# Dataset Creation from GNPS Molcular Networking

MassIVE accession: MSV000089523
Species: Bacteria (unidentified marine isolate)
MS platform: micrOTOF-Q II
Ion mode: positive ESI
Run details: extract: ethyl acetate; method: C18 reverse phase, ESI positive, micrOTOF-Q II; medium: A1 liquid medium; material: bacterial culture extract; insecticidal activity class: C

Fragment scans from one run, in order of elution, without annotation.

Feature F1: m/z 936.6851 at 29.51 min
Large, above 40% of base peak at m/z 922.678	921.661	629.423	920.649	357.202	408.254	934.065	425.271	620.141	714.890	343.258	330.305	479.338	279.212	395.240	429.285	720.301	878.650	551.227	591.484	473.261	489.273.

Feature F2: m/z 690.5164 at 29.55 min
Small, below 10% at m/z 355.209	482.348	307.259	335.250	335.160	357.139	548.460	337.200	291.229	547.460	261.223	358.143	119.076	306.247.
Medium, 10-40% at m/z 539.386	673.485	481.351	674.480	399.235	540.393	305.249.
Large, above 40% of base peak at m/z 690.507.

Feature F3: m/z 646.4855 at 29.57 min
Small, below 10% at m/z 376.190	644.574	261.219	336.163	269.179	496.359	643.478.
Medium, 10-40% at m/z 630.465	495.368	355.209	311.183	291.226	337.210	305.253	349.276	437.321	107.078	555.380	307.251.
Large, above 40% of base peak at m/z 646.479	335.160	629.461.

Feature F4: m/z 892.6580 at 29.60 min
Medium, 10-40% at m/z 451.259	335.302	691.270	117.103	401.294	459.271	473.249	477.456	506.274	543.741	337.243	417.247	710.251	861.589	357.150	378.223	505.440	262.143	680.436	291.221.
Large, above 40% of base peak at m/z 270.031	876.661.

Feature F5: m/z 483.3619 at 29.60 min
Small, below 10% at m/z 283.176	448.300.
Medium, 10-40% at m/z 447.278.
Large, above 40% of base peak at m/z 481.547	480.546.

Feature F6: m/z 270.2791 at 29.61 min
Large, above 40% of base peak at m/z 224.804	239.243.

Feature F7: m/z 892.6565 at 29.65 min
Large, above 40% of base peak at m/z 270.039	876.651	93.116	452.249	324.123	758.433	426.057	119.080	325.750	437.437	504.426	423.435	125.145	433.307	90.043	101.065	756.497	89.053	473.987	681.403	473.266	486.409.

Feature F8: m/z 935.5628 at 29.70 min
Medium, 10-40% at m/z 921.557	734.417	311.126	414.327	397.305	442.308	377.295	413.302	587.348	425.302	120.075	605.366	109.095	606.376	514.268	159.084.
Large, above 40% of base peak at m/z 283.148	424.304	423.299	312.137	395.307	427.283.

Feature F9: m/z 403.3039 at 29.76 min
Large, above 40% of base peak at m/z 277.215	296.226	295.227	101.055	111.003	135.098	123.084	149.020	370.365	171.136	211.119	262.120	339.327	121.054	282.203	95.081	270.027	401.290	369.232	290.289	117.083	122.058.

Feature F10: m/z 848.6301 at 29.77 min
Small, below 10% at m/z 834.601	467.347	687.619	425.282	459.287	451.243	443.278	445.226	117.083	418.179	795.535	458.273	423.308	834.048	845.038	463.283	122.056.
Medium, 10-40% at m/z 833.603	831.613	816.504.
Large, above 40% of base peak at m/z 848.622	832.609.

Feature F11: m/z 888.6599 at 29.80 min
Large, above 40% of base peak at m/z 111.072	423.306	133.109	309.311	448.416	311.742	372.777	501.307	372.231	557.349	535.246	859.542	327.210	284.256	420.298	464.478	669.368	622.454	872.685	310.275	500.496	353.232.

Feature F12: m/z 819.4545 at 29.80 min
Small, below 10% at m/z 317.140	318.140.
Medium, 10-40% at m/z 431.267.
Large, above 40% of base peak at m/z 429.259	430.261.

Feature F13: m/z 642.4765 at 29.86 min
Medium, 10-40% at m/z 625.451	495.362	103.036	355.206	291.221	437.318	349.264	109.099	331.269	285.277	626.451	329.303	130.041	337.190	640.576	293.172	307.170	119.080	117.083.
Large, above 40% of base peak at m/z 642.479	629.452	311.185.

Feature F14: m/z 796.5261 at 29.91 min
Small, below 10% at m/z 796.525	409.320.
Medium, 10-40% at m/z 251.043	392.207.
Large, above 40% of base peak at m/z 391.200.

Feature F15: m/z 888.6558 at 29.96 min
Large, above 40% of base peak at m/z 365.752	722.324	353.306	311.280	695.435	859.565	335.775	312.294	709.658	95.043	109.087	296.255	542.372	711.458	357.126	407.285	742.732	388.341	841.590	873.629	316.153	692.623.

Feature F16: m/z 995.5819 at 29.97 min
Small, below 10% at m/z 978.571	311.137	120.077	136.074	501.329	573.371	308.295	977.565	440.331	438.317	438.186	979.576.
Medium, 10-40% at m/z 483.320	465.304	283.144	439.324	282.278	572.363	484.324	466.309	437.312.
Large, above 40% of base peak at m/z 995.583.

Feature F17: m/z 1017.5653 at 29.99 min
Small, below 10% at m/z 946.522	536.250	947.545	834.428	464.207	900.517	833.453	469.332	815.428	1000.591	505.333	338.231	324.194	814.448	446.224	901.518	974.568	687.396	962.743	506.290.
Medium, 10-40% at m/z 535.249.
Large, above 40% of base peak at m/z 1017.562.

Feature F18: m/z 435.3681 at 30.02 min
Large, above 40% of base peak at m/z 332.091	433.325	267.264	343.316	295.234	105.068	119.079	307.264	433.172	109.099	107.080	333.337	260.211	120.103	301.129	95.076	149.116	401.322	121.069	112.116	287.024	115.046.

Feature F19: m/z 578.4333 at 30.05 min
Medium, 10-40% at m/z 367.266	115.074	425.315	465.350	291.708	575.520	408.306	561.369	97.061	542.412	540.383	289.196	292.204	273.176	175.143	483.357	576.481	429.272.
Large, above 40% of base peak at m/z 117.091	291.215	407.306	349.263.

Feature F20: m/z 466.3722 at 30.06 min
Medium, 10-40% at m/z 347.308	119.081	95.080	147.093	447.292	464.347	285.282	367.327	105.065	357.335	303.162	109.099	121.025	386.313	361.227	104.041	251.049	310.172.
Large, above 40% of base peak at m/z 103.049	449.341	430.276	429.276.

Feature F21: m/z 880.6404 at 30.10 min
Medium, 10-40% at m/z 524.452	300.263.
Large, above 40% of base peak at m/z 523.471	299.261	523.606	525.512	614.406	270.033	402.355	109.094	523.329	864.622	357.150	399.213	107.081	103.058	615.565	265.133	307.262	356.097	430.387	511.280.

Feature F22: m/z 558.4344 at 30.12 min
Medium, 10-40% at m/z 305.251	542.407	291.226	325.199	267.150	261.220	371.219	292.238	350.291	105.074	520.571	423.306	556.387	267.242	345.269	483.353	307.252	357.138.
Large, above 40% of base peak at m/z 555.552	541.408	556.559	349.278.

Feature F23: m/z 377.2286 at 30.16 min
Small, below 10% at m/z 266.241	341.256	151.121	291.237	297.241	317.281	351.069	323.147	323.263	157.135	340.283.
Medium, 10-40% at m/z 299.211	95.077	100.077	359.312	91.050	103.031	310.303	343.294	277.150.
Large, above 40% of base peak at m/z 156.139	375.285.

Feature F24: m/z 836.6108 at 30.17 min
Medium, 10-40% at m/z 628.460	299.180	381.219	821.556	291.712	121.072	337.249	317.250	103.056	761.458	318.240	336.254	463.320	820.586	270.043	292.234	405.230	113.090	219.114	262.224.
Large, above 40% of base peak at m/z 836.605	570.400.

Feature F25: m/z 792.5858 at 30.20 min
Small, below 10% at m/z 526.381	497.372	525.363	775.567	305.239	584.443	331.258	382.373	349.274	443.270	437.327	498.366	339.302	313.197	608.362	444.252	468.483	311.289.
Medium, 10-40% at m/z 583.411	291.217	776.564.
Large, above 40% of base peak at m/z 792.580.

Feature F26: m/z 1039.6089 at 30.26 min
Small, below 10% at m/z 458.330	554.295	1022.658	536.289	354.173	389.210	546.271	447.196	565.275	366.336	336.165	330.174	120.077	418.207	527.330.
Medium, 10-40% at m/z 583.295	417.208	564.279	318.141	584.295.
Large, above 40% of base peak at m/z 582.286	1039.603.

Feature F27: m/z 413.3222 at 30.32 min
Small, below 10% at m/z 104.058	319.267	357.138	277.214	325.242	105.070	273.022	359.351	291.198	398.338	295.243	292.190	91.048	314.038	115.050	275.189	397.273	109.094	334.304	343.332.
Medium, 10-40% at m/z 261.219.
Large, above 40% of base peak at m/z 413.322.

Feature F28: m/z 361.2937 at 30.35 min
Medium, 10-40% at m/z 281.297	314.322	103.047	137.136	342.271	151.097	344.390	108.043	318.114	345.096	130.107	297.300	301.830	359.661.
Large, above 40% of base peak at m/z 359.286	116.059	129.010	306.323	111.003	303.261	107.085	325.280.

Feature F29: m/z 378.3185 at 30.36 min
Medium, 10-40% at m/z 105.082	133.110	363.302	109.090	303.279	88.047	341.271	95.080	360.317	289.183	323.258	343.267	269.185	96.043	271.245	319.295	110.966	376.319.
Large, above 40% of base peak at m/z 107.071	87.040	361.287	275.246.

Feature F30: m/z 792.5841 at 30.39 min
Small, below 10% at m/z 497.371	526.379	399.243	291.236	584.423	777.559	381.220	498.384	287.225	107.054	307.269	316.104	439.353	349.262	261.219	357.238	527.389	292.233.
Medium, 10-40% at m/z 525.381	775.548	776.556.
Large, above 40% of base peak at m/z 792.582.

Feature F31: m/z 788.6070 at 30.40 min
Small, below 10% at m/z 399.234	379.274	771.582	347.281	305.242	279.165	291.215	115.104	405.346	772.657	289.228	135.079	349.291	683.622	755.511	702.978.
Medium, 10-40% at m/z 525.368	583.411	618.507	775.549.
Large, above 40% of base peak at m/z 788.604	617.506.

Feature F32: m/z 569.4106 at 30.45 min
Medium, 10-40% at m/z 291.225	309.189	353.210	551.443	566.377	93.067	109.096	535.364	299.195	425.305	275.271	464.287	548.316	549.513	327.206	497.262	298.341.
Large, above 40% of base peak at m/z 566.625	567.621	371.221	95.080	567.404.

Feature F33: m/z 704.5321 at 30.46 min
Small, below 10% at m/z 311.187	355.216	356.212	121.064	437.323	287.224	107.054	438.314	301.242	349.259	372.108	345.273	269.171	553.406	488.860	328.745.
Medium, 10-40% at m/z 495.363	702.528	687.500	688.507	503.311.
Large, above 40% of base peak at m/z 704.522.

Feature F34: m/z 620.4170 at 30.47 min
Small, below 10% at m/z 505.326	485.340	337.327	105.068	426.298	307.286	551.471	604.411	133.084	486.334	310.275	291.218	283.257	617.478	314.721	107.073	601.364	130.152.
Medium, 10-40% at m/z 309.282	97.061	109.099.
Large, above 40% of base peak at m/z 620.412.

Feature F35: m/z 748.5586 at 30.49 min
Small, below 10% at m/z 732.521	355.213	331.259	291.224	399.221	121.063	613.391	261.225	305.255	540.398	597.435	482.357	746.535	335.256	269.179	537.474	107.076	746.837.
Medium, 10-40% at m/z 731.526	539.390	481.346.
Large, above 40% of base peak at m/z 748.555.

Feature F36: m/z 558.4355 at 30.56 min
Small, below 10% at m/z 281.174	121.062	101.054	261.220	556.554	267.154	542.407	287.236	105.066	301.247	558.435.
Medium, 10-40% at m/z 541.408	349.274	292.233	305.247.
Large, above 40% of base peak at m/z 291.231.

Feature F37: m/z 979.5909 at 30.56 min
Small, below 10% at m/z 283.269	909.544	441.198	311.144	458.337	528.379	514.264	440.196	120.079.
Medium, 10-40% at m/z 486.339	468.324	283.143	648.390	282.273	513.270	457.331	468.185	439.324	284.141.
Large, above 40% of base peak at m/z 979.583	467.327	485.337.

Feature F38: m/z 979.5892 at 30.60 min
Small, below 10% at m/z 630.399	348.131.
Medium, 10-40% at m/z 157.072	439.325	962.587	631.391	311.141	283.149	120.074	449.309	556.370	457.341	584.384	312.146	136.075	293.126	283.274.
Large, above 40% of base peak at m/z 979.596	467.324	485.336	468.325	486.335.

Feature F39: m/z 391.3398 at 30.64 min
Medium, 10-40% at m/z 149.020	111.122	127.136	111.061	132.071	323.254	335.299	265.187	348.319	267.240	273.245	287.176	285.279	116.047	373.277	336.271	359.219.
Large, above 40% of base peak at m/z 133.083	107.070	129.048	117.051	377.321.

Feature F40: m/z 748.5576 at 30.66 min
Small, below 10% at m/z 732.528	482.352	291.229	335.257	337.201	269.169	540.393	331.260	121.064	356.211	733.530	399.234	135.078	313.196	746.832	423.295	409.319.
Medium, 10-40% at m/z 481.348	355.209	539.390	731.531.
Large, above 40% of base peak at m/z 748.552.

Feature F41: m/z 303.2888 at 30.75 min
Small, below 10% at m/z 110.054.
Medium, 10-40% at m/z 114.059	113.046	284.176	91.048	169.856	262.217.
Large, above 40% of base peak at m/z 107.072	89.058.

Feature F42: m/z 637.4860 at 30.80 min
Medium, 10-40% at m/z 422.337	539.428	309.272	383.336	635.470	439.359	438.357	609.474	311.291	623.487	634.430	280.256	330.240	492.417	117.090	393.345	133.080	325.256	109.097.
Large, above 40% of base peak at m/z 421.337	283.260	538.412.

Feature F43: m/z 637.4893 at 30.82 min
Medium, 10-40% at m/z 539.416	283.263	311.297	439.344	609.508	133.081	370.371	309.258	422.353	524.410	438.358	101.061	338.105	109.098	332.215	310.275	610.525	520.384	623.490	330.251.
Large, above 40% of base peak at m/z 421.337	538.419.

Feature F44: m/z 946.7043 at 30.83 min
Large, above 40% of base peak at m/z 474.329	475.306	788.231	357.149	362.181	931.708	946.696	308.235	91.047	115.078	599.317	437.440	482.326	483.395	828.602	302.138	356.063	158.123	516.316	519.137	239.785	295.221.

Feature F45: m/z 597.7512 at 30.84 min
Medium, 10-40% at m/z 309.198	101.061	441.272	503.314	581.421	501.311	311.251	401.348	265.158	371.249	327.194	520.444	595.443	320.255	463.367	384.345	591.370.
Large, above 40% of base peak at m/z 353.208	313.305	415.250	283.264	133.083.

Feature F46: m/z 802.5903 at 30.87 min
Small, below 10% at m/z 109.103	787.576	133.083	398.330.
Medium, 10-40% at m/z 786.571	785.555.
Large, above 40% of base peak at m/z 283.263	802.581	284.261.

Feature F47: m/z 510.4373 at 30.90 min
Small, below 10% at m/z 301.266.
Large, above 40% of base peak at m/z 508.577.

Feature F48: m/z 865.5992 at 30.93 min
Medium, 10-40% at m/z 260.076	97.088	308.177	323.250	341.298	497.392	604.382.
Large, above 40% of base peak at m/z 313.298	101.053	397.225	851.447	318.199	109.095	309.274	275.728	501.331	283.268	372.769	445.796	585.261	373.276	298.158.

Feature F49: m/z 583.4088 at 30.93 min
Medium, 10-40% at m/z 357.332	517.346	105.066	505.332	549.363	97.101	311.247	565.414	397.244	121.091	309.192	375.311	531.340	416.260	443.283.
Large, above 40% of base peak at m/z 283.260	265.165	133.086	371.227	313.306	548.612	353.201.

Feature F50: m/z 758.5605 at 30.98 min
Small, below 10% at m/z 742.538	415.340.
Medium, 10-40% at m/z 284.266	741.531.
Large, above 40% of base peak at m/z 283.260	758.563.

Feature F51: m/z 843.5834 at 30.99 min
Medium, 10-40% at m/z 312.297	357.328	87.034	833.451	89.059	150.053	286.687	604.386	274.240	313.220	724.412.
Large, above 40% of base peak at m/z 835.579	314.311	310.181	133.080	353.207	347.175	397.238	311.322	471.084	836.099	432.293.

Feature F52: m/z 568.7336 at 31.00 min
Small, below 10% at m/z 514.313	357.326	533.362	549.371	313.308	503.309	95.080	296.322	507.354	103.053	124.085	309.183	283.169.
Medium, 10-40% at m/z 532.349	471.316	490.337	489.329	371.222	513.337	133.085.
Large, above 40% of base peak at m/z 566.621	531.347.

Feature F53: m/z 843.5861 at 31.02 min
Medium, 10-40% at m/z 313.301	117.088	358.330	507.420	836.064	307.254	836.548	378.230	835.553	416.266	89.057	357.346	283.172	458.286	452.825	333.278	654.511	525.860	393.228	481.449.
Large, above 40% of base peak at m/z 133.082	843.580.

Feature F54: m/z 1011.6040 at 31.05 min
Small, below 10% at m/z 355.177	618.417	389.213	584.299	307.269	536.310	685.483	291.145	330.177	983.553	993.600	994.568.
Medium, 10-40% at m/z 120.080	318.151	364.157	564.273	417.213	336.165	995.557.
Large, above 40% of base peak at m/z 582.293	1011.599	583.288.

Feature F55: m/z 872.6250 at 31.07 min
Medium, 10-40% at m/z 858.689	311.291	856.586	463.278	654.635	839.628	262.188	572.549	307.278	323.223	488.870	623.367	398.321	290.108	739.480	96.099	565.378	627.992	616.324	626.594.
Large, above 40% of base peak at m/z 309.272	310.274.

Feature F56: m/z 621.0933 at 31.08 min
Medium, 10-40% at m/z 101.061	327.190	567.472	305.246	295.682	281.093	618.391	297.281	375.315	123.122	314.729	383.356	585.512.
Large, above 40% of base peak at m/z 95.080	309.274	311.279	109.097	619.429	283.274	133.083	351.288	569.469.

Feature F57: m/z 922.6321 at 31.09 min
Large, above 40% of base peak at m/z 307.312	843.597	284.286	567.016	429.275	303.015	117.103	236.920	295.209	345.979	363.290	624.021	676.561	133.097	321.151	357.157	120.082	461.286	479.257	577.509	271.239	408.358.

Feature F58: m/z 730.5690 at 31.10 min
Small, below 10% at m/z 727.569	313.743	602.457	687.519	441.327	365.269	603.450	101.066	711.583	311.286	547.321	130.035	382.731	307.129	393.825	714.524	131.106	295.229.
Medium, 10-40% at m/z 715.526	728.604	716.536.
Large, above 40% of base peak at m/z 730.565.

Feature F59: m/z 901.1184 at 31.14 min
Large, above 40% of base peak at m/z 135.118	299.714	577.472	621.429	821.517	675.398	894.145	404.114	575.339	660.379	822.552	833.477	389.311	185.800	413.334	580.319	645.309	347.121	576.329	886.553	637.497	731.564.

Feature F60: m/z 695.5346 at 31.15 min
Small, below 10% at m/z 692.460	112.046	419.351.
Medium, 10-40% at m/z 344.256	583.438	483.377	667.528	564.432	677.512	668.528	678.521	413.278	693.506	345.254	352.274	484.379	596.461	309.278	584.451.
Large, above 40% of base peak at m/z 465.369	582.447	466.367.

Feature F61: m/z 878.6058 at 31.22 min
Large, above 40% of base peak at m/z 109.101	299.254	309.204	283.148	130.095	863.629	421.220	95.087	465.340	296.216	357.755	545.360	780.117	277.079	91.051	287.195	472.801	105.062	111.116	283.294	871.084	523.466.

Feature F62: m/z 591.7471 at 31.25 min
Medium, 10-40% at m/z 308.292	283.183	307.296	277.283	437.247	398.271	568.453	439.236	87.047	295.324	397.255	310.314.
Large, above 40% of base peak at m/z 309.202	589.417	133.087	353.213	339.329	111.116	441.284	327.201	340.313	573.406.

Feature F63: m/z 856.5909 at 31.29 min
Medium, 10-40% at m/z 317.699	423.308	443.343	342.189	465.931	848.562	517.410.
Large, above 40% of base peak at m/z 339.326	849.589	109.095	89.056	111.110	849.078	113.055	398.792	294.191	485.335	421.903	287.692	777.518	451.297	381.342.
